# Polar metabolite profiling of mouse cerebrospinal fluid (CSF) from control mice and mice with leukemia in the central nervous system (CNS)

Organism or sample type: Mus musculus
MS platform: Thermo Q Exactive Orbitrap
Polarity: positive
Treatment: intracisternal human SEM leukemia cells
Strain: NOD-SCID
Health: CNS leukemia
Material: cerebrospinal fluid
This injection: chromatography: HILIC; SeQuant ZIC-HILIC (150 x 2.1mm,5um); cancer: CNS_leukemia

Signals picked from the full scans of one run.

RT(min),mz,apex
7.14,544.047,3.4e5
7.14,236.093,3.4e5
7.14,321.129,2.4e5
7.14,248.124,2.3e5
7.14,332.144,2.3e5
7.14,151.079,2.3e5
7.14,170.100,2.0e5
7.17,393.168,1.1e6
7.17,167.048,4.5e5
7.17,224.039,3.6e5
7.17,143.118,3.5e5
7.17,112.087,3.3e5
7.17,267.058,3.1e5
7.20,368.127,2.2e6
7.20,205.118,2.0e6
7.20,308.144,1.8e6
7.20,239.102,1.5e6
7.20,257.113,9.2e5
7.20,242.113,7.3e5
7.20,120.062,5.6e5
7.20,254.113,3.9e5
7.20,312.118,3.8e5
7.20,302.206,2.9e5
7.22,335.107,2.5e6
7.22,259.092,2.1e6
7.22,234.144,2.1e6
7.22,242.065,2.0e6
7.22,129.066,1.8e6
7.22,362.144,1.8e6
7.22,195.076,1.7e6
7.22,367.004,1.6e6
7.22,180.065,1.6e6
7.22,559.997,1.6e6
7.22,271.092,1.5e6
7.22,331.113,1.5e6
7.22,299.075,1.4e6
7.22,303.070,1.4e6
7.22,310.163,1.4e6
7.22,226.070,1.2e6
7.22,436.144,1.2e6
7.22,147.076,1.2e6
7.22,361.123,1.1e6
7.22,286.103,1.1e6
7.22,304.149,9.0e5
7.22,391.086,8.7e5
7.22,261.144,7.8e5
7.22,301.102,7.1e5
7.22,350.097,6.9e5
7.22,228.086,6.9e5
7.22,561.994,6.8e5
7.22,228.097,6.7e5
7.22,121.076,6.4e5
7.22,258.108,6.2e5
7.22,328.113,6.0e5
7.22,386.118,5.9e5
7.22,500.021,5.9e5
7.22,272.087,5.8e5
7.22,346.124,5.5e5
7.22,288.118,5.3e5
7.22,272.123,4.8e5
7.22,376.134,4.3e5
7.22,444.031,4.2e5
7.22,298.103,4.2e5
7.22,217.154,4.1e5
7.22,296.087,4.0e5
7.22,109.076,3.9e5
7.22,388.086,3.5e5
7.22,194.092,3.3e5
7.22,270.096,2.9e5
7.25,121.039,2.5e6
7.25,192.050,2.3e6
7.25,266.086,2.2e6
7.25,347.108,2.2e6
7.25,387.102,2.2e6
7.25,183.076,2.1e6
7.25,289.102,2.0e6
7.25,199.071,2.0e6
7.25,103.039,1.8e6
7.25,143.045,1.7e6
7.25,264.071,1.6e6
7.25,109.039,1.5e6
7.25,299.086,1.4e6
7.25,258.060,1.4e6
7.25,359.108,1.4e6
7.25,294.081,1.3e6
7.25,377.118,1.3e6
7.25,317.097,1.2e6
7.25,305.097,1.2e6
7.25,241.081,1.2e6
7.25,178.107,1.1e6
7.25,380.118,1.1e6
7.25,200.055,1.0e6
7.25,277.102,1.0e6
7.25,273.060,9.9e5
7.25,320.097,9.9e5
7.25,287.087,9.9e5
7.25,270.060,9.7e5
7.25,125.034,9.7e5
7.25,166.061,9.4e5
7.25,176.037,9.1e5
7.25,258.071,9.0e5
7.25,314.086,9.0e5
7.25,313.102,8.9e5
7.25,209.055,8.7e5
7.25,283.092,8.6e5
7.25,316.113,8.4e5
7.25,341.097,8.3e5
7.25,354.081,8.1e5
7.25,212.055,8.0e5
7.25,186.039,8.0e5
7.25,253.081,7.8e5
7.25,422.129,7.7e5
7.25,329.097,7.5e5
7.25,236.076,7.5e5
7.25,266.077,7.4e5
7.25,205.082,7.2e5
7.25,168.011,7.0e5
7.25,363.091,6.7e5
7.25,299.123,6.6e5
7.25,311.086,6.5e5
7.25,346.112,6.5e5
7.25,267.097,6.3e5
7.25,123.096,6.0e5
7.25,269.076,6.0e5
7.25,357.092,5.9e5
7.25,201.050,5.9e5
7.25,354.102,5.5e5
7.25,343.113,5.5e5
7.25,385.087,5.5e5
7.25,140.070,5.3e5
7.25,340.113,5.3e5
7.25,375.091,5.3e5
7.25,167.045,5.2e5
7.25,88.039,5.1e5
7.25,180.076,5.1e5
7.25,240.050,5.0e5
7.25,424.144,4.9e5
7.25,353.118,4.9e5
7.25,270.108,4.7e5
7.25,438.162,4.6e5
7.25,297.107,4.6e5
7.25,301.150,4.4e5
7.25,434.128,4.3e5
7.25,268.081,4.3e5
7.25,297.069,4.3e5
7.25,290.134,4.0e5
7.25,218.102,4.0e5
7.25,366.139,4.0e5
7.25,298.091,3.8e5
7.25,331.064,3.6e5
7.25,402.102,3.6e5
7.25,295.092,3.4e5
7.25,376.123,3.4e5
7.25,120.030,3.4e5
7.25,204.159,3.4e5
7.25,348.091,3.1e5
7.25,120.072,3.0e5
7.25,327.118,2.8e5
7.28,303.081,2.4e6
7.28,233.065,1.9e6
7.28,306.081,1.8e6
7.28,333.081,1.7e6
7.28,345.081,1.2e6
7.28,347.096,1.1e6
7.28,255.049,9.8e5
7.28,85.028,9.5e5
7.28,361.076,8.9e5
7.28,385.075,8.4e5
7.28,371.053,8.1e5
7.28,359.060,7.7e5
7.28,128.070,7.5e5
7.28,342.081,7.5e5
7.28,326.107,7.3e5
7.28,360.092,6.8e5
7.28,171.040,6.5e5
7.28,378.102,6.5e5
7.28,121.062,5.9e5
7.28,282.060,5.3e5
7.28,151.050,5.2e5
7.28,206.066,4.6e5
7.28,428.139,4.6e5
7.28,122.088,4.3e5
7.28,195.061,4.3e5
7.28,347.060,4.2e5
7.28,326.086,3.8e5
7.28,118.050,3.1e5
7.30,185.055,8.9e5
7.30,242.124,6.2e5
7.30,452.139,6.0e5
7.30,348.128,5.6e5
7.30,425.139,5.1e5
7.30,207.098,4.0e5
7.30,278.123,4.0e5
7.30,296.076,3.9e5
7.30,325.102,3.7e5
7.30,356.096,3.3e5
7.30,175.079,2.8e5
7.33,137.034,1.3e6
7.33,175.071,1.1e6
7.33,70.065,1.0e6
7.33,121.087,7.4e5
7.33,140.034,7.3e5
7.33,394.133,6.3e5
7.33,289.091,6.2e5
7.33,163.111,6.1e5
7.33,187.107,5.3e5
7.33,320.133,4.7e5
7.33,260.123,2.3e5
7.36,242.157,7.0e5
7.36,157.097,4.1e5
7.36,349.123,3.1e5
7.36,136.039,2.7e5
7.36,501.134,2.6e5
7.36,310.175,2.4e5
7.38,241.117,6.2e5
7.38,116.075,4.9e5
7.38,116.066,4.0e5
7.38,520.128,3.9e5
7.38,116.074,3.7e5
7.41,284.123,3.4e5
7.41,161.055,3.0e5
7.44,402.057,1.6e6
7.44,378.139,1.5e6
7.44,322.076,1.4e6
7.44,160.097,1.3e6
7.44,133.069,2.8e5
7.46,384.152,1.8e6
7.46,74.098,5.3e5
7.46,390.119,4.9e5
7.46,194.102,4.4e5
7.46,145.170,3.5e5
7.46,276.195,3.2e5
7.46,217.118,3.1e5
7.46,230.077,3.0e5
7.46,112.087,2.7e5
7.46,256.129,2.6e5
7.46,126.074,2.4e5
7.49,382.133,1.5e6
7.49,367.049,6.6e5
7.49,412.144,3.7e5
7.49,414.005,3.6e5
7.49,183.029,3.4e5
7.49,214.118,3.3e5
7.49,262.111,2.5e5
7.49,175.107,2.3e5
7.51,115.039,2.5e6
7.51,300.071,1.8e6
7.51,365.118,1.0e6
7.51,357.081,6.7e5
7.51,215.175,4.8e5
7.51,228.195,4.6e5
7.51,289.072,4.1e5
7.51,196.071,3.5e5
7.51,274.139,2.8e5
7.51,203.055,2.7e5
7.51,420.149,2.7e5
7.51,144.085,2.7e5
7.51,148.087,2.3e5
7.54,166.050,1.3e6
7.54,212.102,1.3e6
7.54,285.057,1.1e6
7.54,336.164,1.0e6
7.54,113.034,9.0e5
7.54,327.070,5.9e5
7.54,156.074,5.5e5
7.54,219.133,5.4e5
7.54,123.044,5.0e5
7.54,345.128,4.9e5
7.54,120.044,3.7e5
7.54,367.063,2.9e5
7.54,117.138,2.6e5
7.57,179.081,1.9e6
7.57,130.067,1.3e6
7.57,136.076,1.2e6
7.57,165.054,1.2e6
7.57,231.170,7.7e5
7.57,113.023,3.2e5
7.57,173.081,3.0e5
7.57,436.341,2.4e5
7.59,454.176,6.2e5
7.59,106.090,4.9e5
7.59,116.107,4.6e5
7.59,144.096,3.4e5
7.62,106.090,6.5e5
7.62,127.076,6.4e5
7.62,197.044,6.3e5
7.62,106.082,6.0e5
7.65,227.054,7.6e5
7.65,209.044,4.2e5
7.65,106.115,2.9e5
7.67,247.165,1.9e6
7.67,377.088,6.2e5
7.67,177.087,5.0e5
7.67,107.083,4.3e5
7.67,190.084,4.3e5
7.67,238.072,4.2e5
7.67,173.044,3.8e5
7.67,368.154,3.2e5
7.70,273.107,2.1e6
7.70,162.104,1.0e6
7.70,106.082,6.5e5
7.70,155.034,4.1e5
7.70,192.077,3.1e5
7.70,106.057,2.9e5
7.70,194.092,2.4e5
7.73,422.195,2.5e6
7.73,168.069,3.3e5
7.73,151.050,3.1e5
7.73,310.138,2.7e5
7.75,293.105,6.5e5
7.75,269.076,4.5e5
7.75,162.124,3.1e5
7.75,390.138,2.9e5
7.75,187.107,2.5e5
7.78,130.159,8.6e5
7.78,172.133,7.1e5
7.78,168.076,4.9e5
7.78,294.053,3.3e5
7.78,178.050,3.2e5
7.78,129.102,3.0e5
7.78,194.056,2.7e5
7.81,162.119,1.9e6
7.81,162.167,5.9e5
7.81,126.102,5.0e5
7.81,426.102,3.8e5
7.81,208.092,3.4e5
7.81,112.095,2.4e5
7.83,221.084,5.9e5
7.83,172.108,3.2e5
7.83,231.061,3.1e5
7.86,306.117,1.3e6
7.86,246.108,1.2e6
7.86,318.117,8.4e5
7.86,123.040,7.8e5
7.86,163.109,7.7e5
7.86,285.071,6.3e5
7.86,217.154,5.1e5
7.86,283.128,3.8e5
7.89,102.128,1.8e6
7.89,144.102,1.1e6
7.89,89.034,8.9e5
7.89,232.129,7.6e5
7.89,284.196,7.5e5
7.89,246.144,5.0e5
7.89,235.128,4.0e5
7.89,379.086,3.5e5
7.89,403.084,3.1e5
7.89,303.089,3.0e5
7.89,348.091,3.0e5
7.91,140.034,3.6e5
7.91,162.059,3.4e5
7.94,428.274,3.8e5
7.94,138.076,3.3e5
7.97,220.100,1.1e6
7.97,194.084,5.7e5
7.97,630.011,5.4e5
7.97,236.014,4.2e5
7.97,345.092,3.7e5
7.97,352.086,3.6e5
7.97,341.154,3.5e5
7.97,193.061,3.3e5
7.97,145.133,3.2e5
7.97,414.102,2.7e5
7.97,373.074,2.3e5
7.99,230.027,1.6e6
7.99,218.085,7.8e5
7.99,290.159,6.0e5
7.99,172.024,3.9e5
7.99,210.097,3.9e5
7.99,171.185,2.8e5
7.99,190.118,2.6e5
7.99,117.138,2.4e5
8.02,203.139,1.5e6
8.02,174.039,9.9e5
8.02,104.103,8.4e5
8.02,208.045,8.2e5
8.02,299.123,7.4e5
8.02,188.103,4.8e5
8.02,286.139,3.8e5
8.02,139.018,3.4e5
8.02,260.123,3.2e5
8.02,314.134,3.2e5
8.02,332.144,2.9e5
8.02,254.113,2.6e5
8.04,629.008,1.6e6
8.04,296.072,6.7e5
8.04,317.048,6.6e5
8.04,164.067,6.4e5
8.04,135.076,6.1e5
8.04,109.076,3.8e5
8.04,98.096,3.7e5
8.04,396.149,3.6e5
8.04,424.144,2.9e5
8.04,313.150,2.6e5
8.07,104.110,7.7e5
8.07,273.118,7.1e5
8.07,406.133,6.0e5
8.10,253.110,4.6e5
8.10,104.135,4.6e5
8.10,104.112,4.3e5
